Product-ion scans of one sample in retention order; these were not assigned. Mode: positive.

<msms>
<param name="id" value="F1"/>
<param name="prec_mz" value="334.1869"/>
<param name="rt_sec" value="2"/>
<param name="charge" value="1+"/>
<productMz>97.1342 99.1146 101.0866 109.0928 111.0823 113.1275 121.1376 123.1094 125.1161 139.1147 141.0956 149.1610 157.1265 167.1353 169.1414 171.1671 215.1530 271.1472 274.1855 299.1631 316.2409 317.1706</productMz>
<abundance>25 22 29 10 9 14 6 10 5 7 9 11 15 13 20 25 9 11 5 16 33 100</abundance>
</msms>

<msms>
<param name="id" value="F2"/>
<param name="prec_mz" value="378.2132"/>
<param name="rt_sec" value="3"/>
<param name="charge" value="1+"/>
<productMz>95.1281 97.1174 99.0429 101.0947 111.0908 113.1318 115.0607 123.0854 141.1280 153.0696 157.0744 159.0544 171.1305 203.1791 248.0849 315.1934 318.1638 333.2765 342.3097 343.2014 360.1301 361.2291</productMz>
<abundance>13 22 67 22 24 42 35 34 16 10 50 12 14 10 29 15 19 11 13 37 62 100</abundance>
</msms>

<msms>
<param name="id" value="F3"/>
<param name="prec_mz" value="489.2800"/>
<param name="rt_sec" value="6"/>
<productMz>327.1978 329.2233 357.1458 359.1576 369.2083 387.1906 389.1851 391.0359 401.2224 413.2994 415.2823 426.3447 427.2940 429.2022 431.1762 443.3463 444.2541 445.2411 454.3550 471.1919 472.2796 480.7847</productMz>
<abundance>11 7 10 18 11 8 13 9 17 7 11 9 9 17 14 11 9 8 21 100 78 59</abundance>
</msms>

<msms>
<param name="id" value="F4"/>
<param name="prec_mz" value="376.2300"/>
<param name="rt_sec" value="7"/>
<productMz>95.0646 97.1101 99.0366 109.1400 111.1400 113.0707 115.1064 123.1393 125.1423 139.0557 141.1620 157.0385 169.0472 215.0604 246.2059 299.0939 301.1772 313.1800 316.2573 331.2099 341.1517 359.2620</productMz>
<abundance>4 12 39 5 5 12 6 5 5 4 7 55 9 5 4 10 4 8 4 7 47 100</abundance>
</msms>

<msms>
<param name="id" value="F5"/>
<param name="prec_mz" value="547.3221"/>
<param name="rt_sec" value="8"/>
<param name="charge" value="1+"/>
<productMz>123.1320 195.1849 237.2323 361.3028 415.3337 417.1792 427.3073 449.1196 459.3869 470.3628 471.3823 484.4012 487.3456 489.3809 501.4935 502.4089 503.4259 511.3663 512.3129 528.6815 529.5176 530.4264</productMz>
<abundance>10 9 10 10 11 47 14 21 21 12 11 11 23 24 10 10 10 12 36 62 100 56</abundance>
</msms>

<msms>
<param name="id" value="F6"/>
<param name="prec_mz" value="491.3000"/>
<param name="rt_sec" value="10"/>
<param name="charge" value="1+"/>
<productMz>122.9971 249.1596 286.2006 361.2398 371.2783 377.3109 391.2193 393.1707 403.2720 414.2380 428.3387 429.3643 431.2363 433.2745 445.2971 446.2470 447.2791 449.2763 455.4882 456.3804 473.1920 474.2153</productMz>
<abundance>7 7 9 9 11 10 8 9 15 7 9 8 22 13 15 17 15 8 10 24 100 79</abundance>
</msms>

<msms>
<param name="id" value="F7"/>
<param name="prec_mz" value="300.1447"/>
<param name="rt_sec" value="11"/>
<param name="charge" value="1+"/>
<productMz>223.1396 240.2196 254.3125 255.2281 264.2910 265.2443 282.1888 283.1552</productMz>
<abundance>5 4 7 8 4 6 30 100</abundance>
</msms>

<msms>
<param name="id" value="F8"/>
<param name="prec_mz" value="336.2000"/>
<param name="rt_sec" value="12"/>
<productMz>97.1119 101.0839 123.1588 131.1128 157.1489 171.1190 204.2213 206.2171 243.1738 258.1647 262.2860 272.9868 276.1767 278.2094 283.2518 285.1913 289.7026 300.2780 301.1548 318.1729 319.1707 327.1932</productMz>
<abundance>14 12 13 13 7 9 6 7 7 7 9 17 13 9 6 10 7 22 22 100 83 7</abundance>
</msms>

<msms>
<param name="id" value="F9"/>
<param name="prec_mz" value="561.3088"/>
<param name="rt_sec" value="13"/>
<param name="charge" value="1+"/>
<productMz>245.2494 371.1750 373.2480 429.3340 431.3507 441.2473 457.3507 463.2303 472.4068 473.3260 484.4315 485.3156 486.2643 487.3531 501.4041 503.3429 517.4504 525.4100 526.3632 542.4174 543.3049 544.2944</productMz>
<abundance>11 11 17 11 31 25 11 26 12 18 11 15 11 14 33 30 15 18 33 18 100 73</abundance>
</msms>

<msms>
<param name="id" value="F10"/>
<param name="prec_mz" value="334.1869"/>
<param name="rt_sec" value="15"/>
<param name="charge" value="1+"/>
<productMz>109.0999 113.1298 115.0725 131.0967 141.0927 143.1689 153.0389 157.0765 167.1808 169.0942 171.1943 183.1195 204.1794 215.1465 257.1281 271.2454 274.2928 288.0857 289.1565 299.2255 316.2443 317.2414</productMz>
<abundance>14 29 19 12 12 6 5 21 10 21 30 7 7 9 5 5 7 6 8 16 32 100</abundance>
</msms>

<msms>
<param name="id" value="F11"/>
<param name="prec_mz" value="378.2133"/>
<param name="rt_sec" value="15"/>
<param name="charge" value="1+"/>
<productMz>95.1217 99.0487 101.0526 111.0671 115.1551 123.1149 137.0986 141.1302 151.1706 155.1296 157.1512 159.1513 179.2317 231.1178 248.2151 290.2606 315.2757 318.1717 343.2882 359.4056 360.2759 361.1984</productMz>
<abundance>13 51 23 31 35 17 14 25 8 14 60 10 9 9 19 13 16 19 33 19 54 100</abundance>
</msms>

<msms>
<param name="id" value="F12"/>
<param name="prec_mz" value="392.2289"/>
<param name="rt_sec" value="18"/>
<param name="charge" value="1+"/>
<productMz>99.1005 111.1034 113.1383 115.1168 123.1069 125.0488 127.0764 139.1335 140.9850 149.0590 157.0748 171.1136 262.1667 279.2794 280.2436 329.2403 332.1700 341.1559 347.2253 357.1858 374.3546 375.1947</productMz>
<abundance>29 17 28 16 19 11 11 9 11 10 29 13 17 10 12 23 9 12 10 35 52 100</abundance>
</msms>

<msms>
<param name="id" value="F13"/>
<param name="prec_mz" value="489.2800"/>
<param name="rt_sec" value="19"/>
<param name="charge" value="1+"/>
<productMz>169.0278 195.1801 281.1541 283.1925 313.2718 357.2576 359.3400 369.2606 391.2171 399.0228 401.2097 413.2976 426.3358 429.2953 431.2247 444.3123 445.2426 453.3279 454.2918 471.2510 472.3179 480.8951</productMz>
<abundance>10 10 9 9 9 14 15 20 14 10 28 10 15 22 24 16 14 8 25 100 91 75</abundance>
</msms>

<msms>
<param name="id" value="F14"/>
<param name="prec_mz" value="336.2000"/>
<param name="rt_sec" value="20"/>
<productMz>97.1208 99.1119 101.0995 109.1274 113.0503 123.0898 143.1886 169.1338 181.2339 185.1823 206.1494 222.1157 248.1462 260.2357 274.1990 276.2982 278.3023 291.2165 300.3081 301.1476 318.2027 319.1846</productMz>
<abundance>15 10 14 8 8 12 7 7 12 8 10 11 17 6 9 16 12 6 11 16 100 90</abundance>
</msms>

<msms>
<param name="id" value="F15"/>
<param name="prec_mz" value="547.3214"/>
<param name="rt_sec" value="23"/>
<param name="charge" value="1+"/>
<productMz>311.2727 317.2349 329.1159 349.1729 361.2447 405.3259 417.2393 427.2742 449.1890 459.2973 471.3263 473.3121 487.2905 489.3774 501.2923 503.3783 512.3600 524.9092 528.6347 529.4443 530.3138 538.6321</productMz>
<abundance>11 11 14 11 15 13 68 18 28 29 25 11 21 21 11 24 53 11 65 100 87 13</abundance>
</msms>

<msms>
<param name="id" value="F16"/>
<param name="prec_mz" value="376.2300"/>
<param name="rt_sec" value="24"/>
<productMz>97.1056 99.0468 111.1350 113.0648 123.0392 125.1277 141.0901 155.1563 157.0435 169.0990 171.1239 215.1069 246.2477 299.0713 301.0989 313.1606 316.2208 331.2680 340.2766 341.1849 358.3639 359.1987</productMz>
<abundance>13 37 6 10 5 5 7 4 52 8 6 6 6 7 5 10 6 7 4 43 15 100</abundance>
</msms>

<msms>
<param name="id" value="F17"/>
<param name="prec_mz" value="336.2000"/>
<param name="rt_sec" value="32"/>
<productMz>97.0487 99.1321 101.0328 113.0603 115.1196 123.1152 131.1086 157.1809 218.1769 272.2320 276.1933 277.1748 278.2177 285.2383 290.2976 291.2801 292.2941 294.2573 300.2870 301.3159 318.2205 319.1640</productMz>
<abundance>12 7 11 8 19 12 13 9 8 8 13 7 7 13 16 8 7 9 18 21 100 70</abundance>
</msms>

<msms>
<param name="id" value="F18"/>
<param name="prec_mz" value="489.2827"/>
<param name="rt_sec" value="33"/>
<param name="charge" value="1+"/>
<productMz>123.1531 169.1606 283.2439 297.1667 299.2236 343.2240 357.1490 359.2844 369.2427 373.2768 375.2258 389.2858 391.1347 401.2606 412.2439 426.3325 429.3216 431.3407 454.3512 471.2517 472.2955 480.8749</productMz>
<abundance>10 8 10 10 10 12 9 22 14 8 10 11 13 16 12 10 23 12 19 100 87 82</abundance>
</msms>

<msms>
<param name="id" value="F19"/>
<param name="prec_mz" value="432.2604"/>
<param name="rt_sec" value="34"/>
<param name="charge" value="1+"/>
<productMz>157.1737 303.1796 313.1802 319.1708 320.9092 333.3103 335.1802 345.1872 370.2925 371.2555 373.2393 375.2655 382.2640 387.2926 388.2669 389.2702 391.2835 397.3252 398.2556 414.2234 415.2915 416.2840</productMz>
<abundance>6 7 5 5 7 5 6 10 7 5 10 13 6 5 7 9 6 8 15 5 66 100</abundance>
</msms>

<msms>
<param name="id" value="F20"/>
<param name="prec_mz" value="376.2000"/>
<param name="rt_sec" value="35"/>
<productMz>97.0786 98.9959 111.0797 113.0951 115.0816 123.1612 125.0991 137.0826 141.0742 155.1408 157.0312 169.0929 171.1027 246.1826 299.1220 301.1415 313.0829 316.2073 331.2204 341.1493 358.2752 359.1539</productMz>
<abundance>10 36 6 9 6 9 4 4 6 4 56 6 5 6 8 5 10 5 9 44 18 100</abundance>
</msms>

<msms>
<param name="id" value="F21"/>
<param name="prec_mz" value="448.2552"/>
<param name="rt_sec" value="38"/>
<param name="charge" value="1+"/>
<productMz>96.9944 99.0227 109.0487 111.0993 113.1156 115.0117 123.0193 125.0366 141.0559 154.9714 157.0926 169.0323 204.1611 301.1287 318.1381 371.2553 385.2853 397.2891 403.1248 413.1895 430.3224 431.1890</productMz>
<abundance>11 14 12 8 12 16 17 7 11 7 12 22 10 7 31 15 11 8 18 37 23 100</abundance>
</msms>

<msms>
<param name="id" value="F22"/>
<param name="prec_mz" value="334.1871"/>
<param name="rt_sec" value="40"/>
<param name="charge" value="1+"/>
<productMz>97.0843 99.1316 101.0258 109.0942 111.1089 113.1308 115.0584 123.1182 131.1597 141.1344 149.1280 157.1120 167.0515 169.1928 171.2092 183.1967 215.2707 274.2350 289.1997 299.2170 316.2897 317.1678</productMz>
<abundance>21 16 23 11 8 25 18 11 8 15 21 23 17 26 23 8 11 7 10 20 39 100</abundance>
</msms>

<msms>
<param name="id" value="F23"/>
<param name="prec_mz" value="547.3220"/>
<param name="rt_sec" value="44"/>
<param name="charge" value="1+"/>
<productMz>329.1855 331.1790 345.1635 357.2589 373.2600 403.1020 417.1485 427.2851 433.2290 447.3592 449.1765 459.2431 471.3034 473.3138 487.3087 489.4451 503.3636 511.4195 512.3290 528.8002 529.4574 530.2856</productMz>
<abundance>11 13 10 10 11 11 52 11 13 10 17 19 14 10 36 20 19 13 42 75 100 77</abundance>
</msms>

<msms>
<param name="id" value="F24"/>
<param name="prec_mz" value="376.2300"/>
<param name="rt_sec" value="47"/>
<productMz>97.0690 99.0848 101.1235 111.0210 113.0900 115.1337 123.0655 125.1067 127.1425 141.1093 157.0378 169.1248 171.1438 215.1208 246.2496 299.2671 313.3022 316.1045 331.1698 341.1634 357.2678 359.1993</productMz>
<abundance>13 48 4 7 11 7 9 5 4 5 58 8 7 5 4 8 10 6 11 50 3 100</abundance>
</msms>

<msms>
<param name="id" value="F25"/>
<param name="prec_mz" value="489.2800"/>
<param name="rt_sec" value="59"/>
<productMz>243.1853 269.1172 287.1899 303.1166 357.1599 359.1671 385.2993 387.2574 391.1913 401.2191 413.3020 415.2744 426.3134 429.2317 431.2766 443.3981 445.2884 453.2678 454.2236 471.1839 472.2210 480.8061</productMz>
<abundance>11 10 10 10 14 26 10 9 18 36 11 16 18 18 13 12 16 11 30 100 96 84</abundance>
</msms>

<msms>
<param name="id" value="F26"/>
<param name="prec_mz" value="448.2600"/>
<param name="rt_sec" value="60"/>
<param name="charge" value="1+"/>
<productMz>99.0264 109.1300 111.0627 113.0642 115.0600 123.0414 140.9921 155.1407 157.0471 169.1292 187.0515 204.0995 229.0294 318.2107 371.2039 373.1724 385.2727 403.2502 413.2146 429.4018 430.3650 431.2130</productMz>
<abundance>15 9 10 13 12 15 10 6 16 28 8 6 6 31 13 7 11 10 26 9 27 100</abundance>
</msms>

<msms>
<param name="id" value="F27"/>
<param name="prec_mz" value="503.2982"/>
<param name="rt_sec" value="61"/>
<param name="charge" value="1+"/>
<productMz>169.0939 256.1682 265.3035 280.3395 285.1859 333.1422 371.2610 373.2007 383.2960 405.0284 415.1408 427.2872 429.3555 440.3966 443.2956 445.2354 457.3793 459.3887 467.5054 468.3830 485.1870 486.2450</productMz>
<abundance>9 10 10 11 12 9 11 18 16 24 19 11 9 12 22 20 13 14 20 30 96 100</abundance>
</msms>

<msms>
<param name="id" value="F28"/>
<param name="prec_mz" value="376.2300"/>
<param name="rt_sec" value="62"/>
<productMz>97.0725 99.0352 101.0984 111.0421 113.0140 115.0616 123.0611 125.1636 140.9902 157.0234 169.0450 215.1503 246.2346 299.0422 301.0606 313.2131 316.1306 325.0764 331.2366 341.1855 358.3037 359.1714</productMz>
<abundance>10 28 5 6 9 6 7 4 5 52 5 4 7 8 5 5 4 4 8 33 20 100</abundance>
</msms>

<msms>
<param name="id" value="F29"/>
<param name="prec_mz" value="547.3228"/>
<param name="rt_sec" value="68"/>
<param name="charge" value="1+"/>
<productMz>211.1745 343.2302 359.2130 361.2397 374.3062 417.3096 427.3028 443.2664 447.3174 449.0869 459.3174 471.4146 473.3596 484.2954 485.3144 487.2935 489.3932 502.7855 512.4698 528.7690 529.5372 530.4355</productMz>
<abundance>9 10 11 8 8 44 14 11 22 23 15 12 15 9 13 26 17 12 25 51 100 72</abundance>
</msms>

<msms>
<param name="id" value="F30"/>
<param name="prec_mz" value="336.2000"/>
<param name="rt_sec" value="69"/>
<productMz>97.0971 101.0399 111.0769 115.1096 123.1178 131.1068 157.1903 167.0717 179.1973 189.1926 222.2170 248.2467 251.1914 276.2708 278.2929 285.2008 291.2800 294.1129 300.2160 301.2071 318.2112 319.0851</productMz>
<abundance>13 9 12 15 8 8 6 9 5 7 9 7 7 12 11 6 8 9 7 13 100 54</abundance>
</msms>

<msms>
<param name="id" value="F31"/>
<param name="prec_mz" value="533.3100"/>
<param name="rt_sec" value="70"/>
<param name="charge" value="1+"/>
<productMz>255.1584 277.2069 327.2899 343.1926 345.2991 347.2319 373.2604 403.3254 435.0752 445.2884 456.2852 457.3478 470.9538 473.2857 475.3036 489.2794 497.3131 498.3487 515.2665 516.2891 521.7620 524.8804</productMz>
<abundance>14 8 10 10 9 8 9 27 22 9 17 15 10 26 23 12 20 37 100 67 8 79</abundance>
</msms>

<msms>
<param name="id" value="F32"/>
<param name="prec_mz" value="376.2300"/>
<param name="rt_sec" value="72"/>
<productMz>97.0861 99.0420 111.0495 113.0975 115.1139 123.1008 125.0469 127.1334 157.0523 169.1051 171.1971 246.2522 299.1472 301.1144 313.1601 316.1189 331.3246 340.2512 341.2841 357.2903 358.2107 359.2619</productMz>
<abundance>12 44 8 10 8 9 7 4 58 9 5 6 9 4 8 6 8 6 42 5 17 100</abundance>
</msms>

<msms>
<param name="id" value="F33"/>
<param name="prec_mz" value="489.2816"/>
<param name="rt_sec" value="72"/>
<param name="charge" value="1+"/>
<productMz>123.1329 255.1198 283.0572 299.1436 329.1206 359.2184 369.2417 389.2670 391.0784 401.0923 415.1425 426.2016 429.1767 431.0857 443.2088 444.1845 453.3647 454.2245 471.1355 472.2068 477.7877 480.8868</productMz>
<abundance>14 15 11 14 12 18 14 15 21 19 20 20 34 28 18 15 17 29 97 100 14 79</abundance>
</msms>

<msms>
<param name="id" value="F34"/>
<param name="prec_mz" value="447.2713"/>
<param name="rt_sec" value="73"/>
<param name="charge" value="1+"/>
<productMz>97.0939 99.0257 108.9867 111.0762 113.0639 115.1281 123.0526 141.0130 157.0152 169.0515 171.1419 187.0587 204.0051 318.2040 371.1437 381.2632 385.1811 403.1914 413.2568 429.2769 430.2765 431.1600</productMz>
<abundance>12 14 11 9 17 10 15 9 16 21 7 9 8 29 18 8 12 11 35 7 20 100</abundance>
</msms>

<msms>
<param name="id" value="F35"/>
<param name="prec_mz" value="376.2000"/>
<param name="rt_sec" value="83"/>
<productMz>97.0434 99.0150 101.0703 109.0455 111.0153 113.0128 115.1025 123.1330 141.1293 157.0021 169.0646 171.1356 246.1878 299.1124 301.1380 313.2387 316.2937 331.2538 341.1532 357.2784 358.3246 359.1375</productMz>
<abundance>11 33 6 5 8 13 8 9 5 54 11 6 8 8 5 7 7 8 54 7 28 100</abundance>
</msms>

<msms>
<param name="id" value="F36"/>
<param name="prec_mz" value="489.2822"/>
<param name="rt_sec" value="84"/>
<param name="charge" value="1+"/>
<productMz>123.1481 285.1204 317.3376 341.2085 359.1657 369.1820 389.3061 391.0999 401.2874 427.2594 428.7304 429.4234 431.4071 443.2645 444.4518 445.2441 453.2172 454.2154 470.5701 471.3575 472.2878 480.9958</productMz>
<abundance>9 8 7 8 15 9 9 8 18 7 8 14 15 20 9 13 17 15 10 85 100 68</abundance>
</msms>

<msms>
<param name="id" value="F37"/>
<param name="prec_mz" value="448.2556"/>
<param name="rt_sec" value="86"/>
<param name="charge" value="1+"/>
<productMz>97.0605 99.0774 101.0547 109.0774 111.0600 113.0305 115.0922 123.0407 125.0590 141.1632 157.0067 169.0447 204.1214 243.1035 318.2208 371.2072 381.2855 385.3166 403.2831 413.2332 430.4315 431.2599</productMz>
<abundance>14 16 9 16 11 19 14 17 11 9 19 29 11 10 38 17 9 11 10 41 34 100</abundance>
</msms>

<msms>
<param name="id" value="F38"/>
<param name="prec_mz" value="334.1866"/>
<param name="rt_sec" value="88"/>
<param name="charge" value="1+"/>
<productMz>101.0780 109.1158 111.1095 113.1056 131.0634 139.1293 141.1095 142.9015 149.1129 157.1972 163.2119 167.0890 169.0809 171.1277 215.1830 257.1355 274.1635 289.1178 298.2809 299.2031 316.1790 317.2206</productMz>
<abundance>24 12 12 28 7 7 15 7 14 15 5 15 22 27 9 10 8 9 7 18 32 100</abundance>
</msms>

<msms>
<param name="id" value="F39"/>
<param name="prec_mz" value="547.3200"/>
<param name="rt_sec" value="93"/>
<productMz>301.0915 371.2896 374.7870 405.2477 415.1797 417.3163 443.0861 449.0870 459.3840 473.3396 485.2823 487.3217 489.3108 501.4055 502.4348 503.3421 511.4621 512.3647 528.6688 529.4252 530.3730 547.3206</productMz>
<abundance>9 10 9 9 12 42 12 26 15 10 10 22 15 17 10 13 13 25 46 100 65 54</abundance>
</msms>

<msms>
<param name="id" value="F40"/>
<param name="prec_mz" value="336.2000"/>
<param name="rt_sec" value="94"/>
<productMz>100.9422 115.0812 123.0870 162.1741 179.1840 181.1572 189.0141 201.0660 222.1642 248.2975 273.1808 274.1994 276.1603 278.2112 285.2302 290.2212 292.0736 294.3452 300.1695 301.2675 318.1978 319.2086</productMz>
<abundance>11 10 7 5 5 5 6 5 8 14 4 7 10 7 10 9 8 5 10 17 100 53</abundance>
</msms>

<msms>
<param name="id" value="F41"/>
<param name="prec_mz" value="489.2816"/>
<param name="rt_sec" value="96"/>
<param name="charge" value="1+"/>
<productMz>123.0756 211.2046 283.1482 301.1794 359.1743 361.2469 369.3152 389.2441 401.1971 415.3071 425.6551 429.2160 431.2831 443.5189 444.4794 445.3165 453.1736 454.2685 470.6954 471.3372 472.2804 480.8719</productMz>
<abundance>9 9 9 9 31 8 10 8 25 16 9 31 14 14 9 12 13 22 23 86 100 48</abundance>
</msms>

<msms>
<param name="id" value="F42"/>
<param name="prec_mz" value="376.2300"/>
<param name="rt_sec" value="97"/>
<productMz>97.0546 99.0629 101.1001 109.1488 111.1439 113.0905 115.1145 123.0995 125.1307 127.1582 141.1255 157.0571 171.0438 246.1828 299.0304 313.1297 316.1530 331.2168 340.4027 341.1891 358.3483 359.1867</productMz>
<abundance>11 29 4 5 4 11 8 6 4 4 6 54 4 6 12 9 5 8 6 43 21 100</abundance>
</msms>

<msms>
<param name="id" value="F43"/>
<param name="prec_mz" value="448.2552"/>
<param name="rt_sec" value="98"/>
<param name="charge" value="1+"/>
<productMz>97.0750 99.0952 109.1333 111.1091 113.0305 115.1168 123.1609 141.0770 157.1215 169.1841 171.1800 187.1622 243.0793 318.2106 371.1476 381.2576 385.2339 397.4196 403.2453 413.2232 430.4260 431.2666</productMz>
<abundance>12 18 12 8 15 15 17 14 12 25 9 8 8 28 18 7 12 8 9 36 32 100</abundance>
</msms>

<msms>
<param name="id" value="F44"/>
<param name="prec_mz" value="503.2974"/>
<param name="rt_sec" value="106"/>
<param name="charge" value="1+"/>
<productMz>221.1729 265.2917 280.3157 286.2518 329.1085 330.2377 361.2545 371.1956 373.3283 405.2489 415.2976 427.2556 440.3242 443.2843 445.3893 457.4326 459.3924 467.2624 468.3438 484.7924 485.4255 486.3849</productMz>
<abundance>9 9 11 9 8 9 8 9 18 12 15 10 9 21 16 13 12 23 22 45 59 100</abundance>
</msms>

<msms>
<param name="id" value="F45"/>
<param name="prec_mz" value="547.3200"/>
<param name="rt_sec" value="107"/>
<productMz>123.0568 177.1601 303.0832 357.1628 362.2185 373.2167 387.1931 417.2819 427.1925 449.2121 459.2390 483.3732 485.4672 487.0679 489.2944 501.4338 503.3216 511.2650 512.3297 528.6495 529.4000 530.3021</productMz>
<abundance>11 12 9 9 10 9 13 37 9 19 18 8 8 32 22 11 16 14 37 62 100 74</abundance>
</msms>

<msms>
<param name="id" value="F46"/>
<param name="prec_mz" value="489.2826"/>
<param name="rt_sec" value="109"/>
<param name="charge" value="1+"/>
<productMz>299.1623 357.2995 359.2260 369.3105 375.2658 385.2402 391.1616 401.3044 412.2939 415.3306 425.2831 426.2656 429.2502 431.3352 443.4896 453.3951 454.3042 457.3771 470.4333 471.3167 472.2932 480.9118</productMz>
<abundance>7 8 15 8 8 9 13 8 7 9 11 9 24 14 12 10 23 7 8 84 100 54</abundance>
</msms>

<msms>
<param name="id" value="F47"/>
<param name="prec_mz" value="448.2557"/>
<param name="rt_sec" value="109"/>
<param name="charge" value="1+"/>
<productMz>97.0681 98.9861 109.0549 111.0982 113.0739 115.0565 123.0339 141.1106 157.0592 169.0503 204.1675 229.1156 243.2035 318.2028 371.2052 381.1936 385.2902 403.2560 413.2336 429.2852 430.3438 431.1896</productMz>
<abundance>15 14 12 10 11 16 16 10 18 26 7 6 6 32 15 7 9 8 30 9 29 100</abundance>
</msms>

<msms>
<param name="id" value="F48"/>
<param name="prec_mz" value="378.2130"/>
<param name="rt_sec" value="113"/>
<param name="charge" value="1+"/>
<productMz>97.0678 99.0537 109.0864 111.1375 113.0932 123.1067 141.0752 142.1166 157.0252 159.1313 203.1676 231.0934 248.1766 256.9424 301.2240 303.1802 315.1230 318.1831 327.2812 343.1896 360.3195 361.2097</productMz>
<abundance>36 70 18 24 32 27 20 11 60 12 10 14 30 13 10 10 29 13 10 40 78 100</abundance>
</msms>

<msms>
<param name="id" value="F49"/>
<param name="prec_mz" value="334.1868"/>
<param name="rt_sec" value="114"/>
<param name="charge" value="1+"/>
<productMz>97.0637 99.1130 109.1094 111.1046 113.1359 115.0843 123.1391 127.1025 141.1226 155.0719 157.0345 167.0467 169.1676 171.1756 187.2037 215.1621 257.0628 271.1333 298.2169 299.1559 316.3168 317.2388</productMz>
<abundance>34 13 12 17 28 19 21 6 12 7 18 12 25 20 9 17 14 6 7 20 40 100</abundance>
</msms>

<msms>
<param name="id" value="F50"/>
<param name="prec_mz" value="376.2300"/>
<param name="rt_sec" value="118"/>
<productMz>95.0685 99.0633 101.0795 111.1426 113.1203 115.1380 123.0602 141.1788 157.0827 169.1581 171.0998 215.0242 246.2643 299.1661 301.0865 313.2495 316.2217 325.3064 331.2328 341.1971 358.2766 359.2038</productMz>
<abundance>4 34 5 5 9 6 7 5 49 7 5 5 6 7 6 7 6 4 7 34 17 100</abundance>
</msms>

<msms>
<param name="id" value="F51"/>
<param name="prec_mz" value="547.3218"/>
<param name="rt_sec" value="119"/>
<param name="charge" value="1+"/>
<productMz>123.1338 284.9063 327.1170 343.2719 359.2808 361.3624 399.2332 417.3196 442.9338 459.4464 470.3030 471.4652 487.2386 489.3857 502.8915 511.3935 512.3829 528.5535 529.4241 530.3071 538.3099 539.2397</productMz>
<abundance>13 11 11 13 13 12 10 25 10 12 10 13 37 21 10 15 42 35 100 67 13 9</abundance>
</msms>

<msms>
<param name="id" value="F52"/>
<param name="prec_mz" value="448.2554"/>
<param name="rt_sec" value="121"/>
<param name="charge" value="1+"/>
<productMz>97.0760 99.0226 109.1152 111.0499 113.0413 115.1562 123.1022 141.1379 157.0505 169.0929 171.1102 187.0988 204.2018 318.1725 371.2923 385.2680 397.2877 403.3057 413.2329 429.4660 430.3638 431.2248</productMz>
<abundance>13 15 14 9 16 15 12 12 17 32 7 7 12 33 10 17 7 10 37 9 24 100</abundance>
</msms>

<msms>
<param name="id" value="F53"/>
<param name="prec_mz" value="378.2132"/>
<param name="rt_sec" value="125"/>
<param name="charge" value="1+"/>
<productMz>85.0411 95.0916 99.1274 101.0750 111.1079 113.1109 115.1440 123.1348 125.1345 131.0199 141.1386 142.1683 157.1543 171.1630 248.1740 256.9839 301.2143 315.2866 318.1796 343.1947 360.3397 361.2195</productMz>
<abundance>17 15 67 42 26 38 54 32 13 16 48 15 69 17 29 13 12 22 13 24 97 100</abundance>
</msms>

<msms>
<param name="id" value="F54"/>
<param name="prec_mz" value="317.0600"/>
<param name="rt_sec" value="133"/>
<productMz>123.1444 163.0915 177.1702 205.1155 229.1401 239.2326 240.2473 253.1646 257.1888 258.2035 259.2347 261.2405 271.1262 272.2564 275.1561 281.1988 282.0916 285.0763 289.0133 298.2682 299.1525 300.1825</productMz>
<abundance>8 7 5 5 7 8 9 5 16 5 7 5 42 12 12 12 8 7 23 8 100 59</abundance>
</msms>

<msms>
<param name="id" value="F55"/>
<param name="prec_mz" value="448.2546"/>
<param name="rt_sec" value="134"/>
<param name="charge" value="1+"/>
<productMz>97.0810 99.0462 109.1087 111.1204 113.1472 115.0918 123.0848 125.0073 127.1291 141.0375 157.0344 169.0961 204.1706 243.0645 318.2314 371.1839 385.1483 403.2695 413.2057 429.2620 430.4236 431.2436</productMz>
<abundance>11 12 11 6 7 12 11 8 6 8 9 18 6 7 25 13 12 9 29 6 30 100</abundance>
</msms>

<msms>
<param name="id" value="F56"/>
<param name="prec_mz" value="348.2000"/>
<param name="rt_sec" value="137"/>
<productMz>97.0521 99.1234 109.0956 112.9977 115.1162 123.0616 127.1592 169.0473 183.1115 185.1722 229.1312 260.1570 267.1426 271.0390 285.2198 288.1344 302.1092 303.1777 304.0675 313.0243 330.2630 331.1451</productMz>
<abundance>5 7 6 9 6 5 5 12 5 5 4 4 4 4 12 4 5 13 12 37 28 100</abundance>
</msms>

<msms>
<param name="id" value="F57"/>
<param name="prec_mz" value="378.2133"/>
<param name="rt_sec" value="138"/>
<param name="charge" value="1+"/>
<productMz>99.1016 101.0978 109.1284 111.1062 113.0707 115.0519 123.1337 141.1187 157.0677 169.0957 248.1003 301.2081 315.1629 318.1591 327.2487 333.2039 343.2269 346.2072 359.3498 360.2316 361.1996 369.3011</productMz>
<abundance>26 11 6 10 14 14 14 13 23 7 15 7 20 8 6 7 26 9 6 54 100 12</abundance>
</msms>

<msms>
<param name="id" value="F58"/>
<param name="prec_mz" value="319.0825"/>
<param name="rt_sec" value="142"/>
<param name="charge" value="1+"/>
<productMz>97.1324 99.0752 123.1243 151.1362 157.0840 158.0826 169.1620 181.1241 199.2352 203.1491 207.2359 209.1454 213.0781 224.2778 241.2270 255.1970 277.2006 283.2298 284.2330 291.2435 301.2604 302.1638</productMz>
<abundance>9 15 5 7 19 5 10 7 7 5 6 5 7 5 6 5 13 20 7 7 100 31</abundance>
</msms>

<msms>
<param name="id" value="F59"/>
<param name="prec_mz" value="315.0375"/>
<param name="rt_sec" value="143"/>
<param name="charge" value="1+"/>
<productMz>219.1107 269.2726 279.2799 283.0074 297.2558</productMz>
<abundance>6 4 6 100 18</abundance>
</msms>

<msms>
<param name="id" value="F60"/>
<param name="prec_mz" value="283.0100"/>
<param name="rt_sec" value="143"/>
<productMz>89.0828 111.1304 113.1173 123.0596 125.0974 133.0596 151.1276 167.0661 169.1800 177.0816 195.1926 205.1872 209.1819 221.1275 223.1439 225.1325 237.1543 239.1662 241.2063 247.1497 264.1503 265.1747</productMz>
<abundance>50 5 4 9 4 77 4 5 5 84 22 5 4 9 16 9 21 17 5 13 6 100</abundance>
</msms>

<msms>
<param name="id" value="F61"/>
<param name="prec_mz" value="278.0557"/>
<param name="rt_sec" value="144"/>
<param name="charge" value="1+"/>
<productMz>245.9816 259.2283 260.1584 261.0500</productMz>
<abundance>5 10 23 100</abundance>
</msms>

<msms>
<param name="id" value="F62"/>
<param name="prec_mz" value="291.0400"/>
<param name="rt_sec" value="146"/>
<productMz>127.0175 165.0297 213.0400 258.9848 273.0202 274.1003</productMz>
<abundance>7 18 71 100 28 6</abundance>
</msms>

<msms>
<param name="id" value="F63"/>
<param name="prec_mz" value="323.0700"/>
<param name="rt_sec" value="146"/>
<productMz>97.0049 101.0598 127.0158 149.0366 167.0473 179.0473 197.0580 227.0686 245.0791 273.0296 291.0401 323.0677</productMz>
<abundance>21 5 100 7 11 7 65 51 47 15 4 3</abundance>
</msms>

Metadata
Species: Homo sapiens
Acquired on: LTQ Velos ETD
Study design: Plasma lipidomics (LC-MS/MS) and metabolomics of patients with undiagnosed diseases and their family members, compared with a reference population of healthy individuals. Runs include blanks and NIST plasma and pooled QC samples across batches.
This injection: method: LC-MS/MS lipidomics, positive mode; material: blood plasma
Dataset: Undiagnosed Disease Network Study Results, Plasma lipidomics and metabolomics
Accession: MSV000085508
